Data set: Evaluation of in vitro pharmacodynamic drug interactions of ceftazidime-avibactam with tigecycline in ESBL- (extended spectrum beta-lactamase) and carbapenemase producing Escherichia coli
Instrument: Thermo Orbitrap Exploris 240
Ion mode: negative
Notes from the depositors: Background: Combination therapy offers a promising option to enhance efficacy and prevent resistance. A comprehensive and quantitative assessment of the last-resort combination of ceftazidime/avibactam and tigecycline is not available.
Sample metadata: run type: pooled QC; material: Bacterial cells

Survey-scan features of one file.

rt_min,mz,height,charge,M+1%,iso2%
6.95,116.9287,1.4e5,-,-,-
6.96,61.0182,1.9e6,-,-,-
6.96,171.0664,6.9e5,-,-,-
6.97,106.0412,1.0e6,1,6,-
6.99,167.8369,9.1e5,1,8,-
7.00,61.0182,2.0e6,-,-,-
7.00,169.8340,1.2e6,-,-,-
7.00,134.8949,6.5e5,-,-,-
7.00,171.8320,4.1e5,-,-,-
7.00,103.0402,1.6e5,-,-,-
7.00,173.8291,1.4e5,-,-,-
7.00,179.0383,1.2e5,-,-,-
7.00,172.0698,1.1e5,-,-,-
7.01,136.8634,1.3e6,-,-,-
7.01,208.9348,2.7e5,-,-,-
7.01,286.9122,1.3e5,-,-,-
7.01,210.9319,1.1e5,-,-,-
7.03,134.8948,6.7e5,-,-,-
7.08,114.0562,9.3e5,-,-,-
7.08,127.0015,2.1e5,-,-,-
7.09,61.0182,2.0e6,-,-,-
7.09,119.0730,1.7e6,-,-,-
7.11,61.0182,2.1e6,-,-,-
7.13,179.0383,1.2e5,-,-,-
7.14,156.9126,1.3e5,-,-,-
7.15,156.9911,8.7e5,-,-,-
7.16,61.0182,2.1e6,-,-,-
7.16,155.8744,1.1e5,-,-,-
7.17,141.0171,1.6e6,-,-,-
7.17,201.0761,1.4e5,-,-,-
7.18,121.0887,1.3e6,-,-,-
7.18,254.9369,1.3e6,1,8,40
7.18,252.9399,1.1e6,-,-,-
7.18,249.9201,1.0e6,1,3,35
7.18,247.9231,7.2e5,1,7,-
7.18,194.8779,1.7e5,-,-,-
7.18,192.8809,1.4e5,-,-,-
7.19,240.9699,1.3e6,1,8,58
7.19,244.9655,4.5e5,-,-,-
7.19,201.8485,4.2e5,-,-,-
